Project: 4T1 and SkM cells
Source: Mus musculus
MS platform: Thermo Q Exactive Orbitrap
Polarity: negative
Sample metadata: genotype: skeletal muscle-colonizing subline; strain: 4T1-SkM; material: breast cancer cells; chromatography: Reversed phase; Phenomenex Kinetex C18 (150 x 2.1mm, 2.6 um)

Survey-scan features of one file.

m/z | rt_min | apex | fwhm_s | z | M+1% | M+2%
185.154 | 3.83 | 2.9e4 | 5 | - | - | -
319.918 | 3.83 | 2.7e4 | 5 | - | - | -
442.017 | 3.83 | 2.5e4 | 6 | - | - | -
820.567 | 3.83 | 2.2e4 | 4 | 1 | 69 | -
166.974 | 3.83 | 2.0e4 | 6 | - | - | -
142.995 | 3.83 | 1.8e4 | 3 | - | - | -
298.878 | 3.83 | 1.7e4 | 3 | - | - | -
259.917 | 3.83 | 1.6e4 | 3 | - | - | -
321.880 | 3.83 | 1.6e4 | 5 | - | - | -
438.817 | 3.83 | 1.5e4 | 3 | - | - | -
138.909 | 3.83 | 1.4e4 | 4 | - | - | -
299.911 | 3.83 | 1.2e4 | 2 | - | - | -
316.853 | 3.83 | 9.9e3 | 7 | - | - | -
235.100 | 3.83 | 9.7e3 | 11 | - | - | -
133.013 | 3.83 | 1.0e5 | 12 | - | - | -
76.969 | 3.83 | 9.1e4 | 9 | - | - | -
274.879 | 3.83 | 8.9e4 | 16 | - | - | -
158.892 | 3.83 | 8.5e4 | 7 | - | - | -
184.985 | 3.83 | 6.8e4 | 15 | - | - | -
338.989 | 3.83 | 4.1e4 | 8 | - | - | -
264.952 | 3.83 | 3.7e4 | 16 | - | - | -
181.939 | 3.83 | 2.8e4 | 4 | - | - | -
299.044 | 3.83 | 2.6e4 | 9 | - | - | -
222.120 | 3.83 | 2.5e4 | 17 | - | - | -
91.029 | 3.83 | 2.4e4 | 3 | - | - | -
372.862 | 3.83 | 2.3e4 | 8 | - | - | -
93.000 | 3.83 | 2.0e4 | 16 | - | - | -
241.217 | 3.83 | 2.0e4 | 24 | - | - | -
392.825 | 3.83 | 1.9e4 | 4 | - | - | -
269.212 | 3.83 | 1.7e4 | 4 | - | - | -
219.175 | 3.83 | 1.6e4 | 18 | - | - | -
200.949 | 3.83 | 1.5e4 | 11 | - | - | -
427.025 | 3.83 | 1.4e4 | 5 | - | - | -
394.821 | 3.83 | 1.2e4 | 4 | - | - | -
288.907 | 3.83 | 1.1e4 | 3 | - | - | -
242.860 | 3.83 | 9.5e3 | 10 | - | - | -
254.926 | 3.83 | 8.7e3 | 4 | - | - | -
112.050 | 3.83 | 7.9e3 | 7 | - | - | -
166.983 | 3.83 | 7.8e3 | 9 | - | - | -
253.217 | 3.84 | 2.2e4 | 22 | - | - | -
202.945 | 3.84 | 2.0e4 | 9 | - | - | -
202.938 | 3.84 | 1.8e4 | 7 | - | - | -
175.946 | 3.84 | 1.5e4 | 17 | - | - | -
227.041 | 3.84 | 1.3e4 | 16 | - | - | -
432.829 | 3.84 | 1.0e4 | 6 | - | - | -
182.988 | 3.84 | 1.0e4 | 4 | - | - | -
297.243 | 3.84 | 8.4e3 | 3 | - | - | -
237.098 | 3.84 | 7.9e3 | 11 | - | - | -
115.932 | 3.85 | 1.1e4 | 6 | - | - | -
153.021 | 3.85 | 8.9e3 | 14 | - | - | -
320.837 | 3.85 | 7.7e3 | 7 | - | - | -
199.170 | 3.85 | 5.5e4 | 4 | 1 | 14 | -
197.894 | 3.85 | 3.7e4 | 13 | - | - | -
314.905 | 3.85 | 1.3e4 | 7 | - | - | -
158.924 | 3.85 | 1.2e4 | 9 | - | - | -
276.895 | 3.85 | 1.1e4 | 6 | - | - | -
278.920 | 3.85 | 9.7e3 | 9 | - | - | -
280.909 | 3.85 | 7.5e3 | 10 | - | - | -
338.888 | 3.85 | 7.0e3 | 12 | - | - | -
352.856 | 3.86 | 7.2e4 | 7 | 1 | 27 | -
240.076 | 3.86 | 3.8e4 | 13 | - | - | -
254.913 | 3.86 | 3.0e4 | 7 | - | - | -
91.029 | 3.86 | 2.9e4 | 2 | - | - | -
252.924 | 3.86 | 1.7e4 | 6 | - | - | -
96.983 | 3.86 | 1.6e4 | 25 | - | - | -
319.044 | 3.86 | 1.5e4 | 11 | - | - | -
208.934 | 3.86 | 1.2e4 | 8 | - | - | -
430.833 | 3.86 | 1.2e4 | 4 | - | - | -
286.083 | 3.86 | 9.6e3 | 13 | - | - | -
198.954 | 3.86 | 9.2e3 | 15 | - | - | -
452.835 | 3.86 | 7.5e3 | 4 | - | - | -
125.899 | 3.87 | 2.4e4 | 2 | - | - | -
111.007 | 3.88 | 1.9e4 | 28 | - | - | -
329.047 | 3.88 | 5.9e3 | 10 | - | - | -
192.022 | 3.88 | 1.4e4 | 17 | - | - | -
116.981 | 3.88 | 7.7e3 | 10 | - | - | -
241.081 | 3.88 | 5.7e3 | 10 | - | - | -
274.872 | 3.89 | 6.5e4 | 10 | - | - | -
266.900 | 3.89 | 1.4e4 | 13 | - | - | -
275.872 | 3.89 | 1.3e4 | 3 | - | - | -
350.861 | 3.89 | 9.2e3 | 11 | - | - | -
312.856 | 3.89 | 8.5e3 | 13 | - | - | -
234.913 | 3.89 | 7.7e3 | 5 | - | - | -
159.047 | 3.89 | 5.8e3 | 14 | - | - | -
228.205 | 3.89 | 5.8e3 | 8 | - | - | -
277.051 | 3.89 | 5.7e3 | 7 | - | - | -
236.861 | 3.89 | 4.9e3 | 4 | - | - | -
272.883 | 3.90 | 8.9e4 | 20 | - | - | -
275.879 | 3.90 | 2.0e4 | 15 | - | - | -
213.185 | 3.90 | 1.7e4 | 10 | - | - | -
225.186 | 3.90 | 1.2e4 | 3 | - | - | -
137.939 | 3.90 | 1.0e4 | 11 | - | - | -
108.995 | 3.90 | 6.4e3 | 5 | - | - | -
177.902 | 3.90 | 5.7e3 | 21 | - | - | -
339.796 | 3.90 | 4.9e3 | 3 | - | - | -
161.099 | 3.91 | 9.9e4 | 11 | - | - | -
74.023 | 3.91 | 9.7e4 | 38 | - | - | -
96.976 | 3.91 | 4.0e4 | 58 | - | - | -
98.972 | 3.91 | 2.6e4 | 10 | - | - | -
125.899 | 3.91 | 2.5e4 | 5 | - | - | -
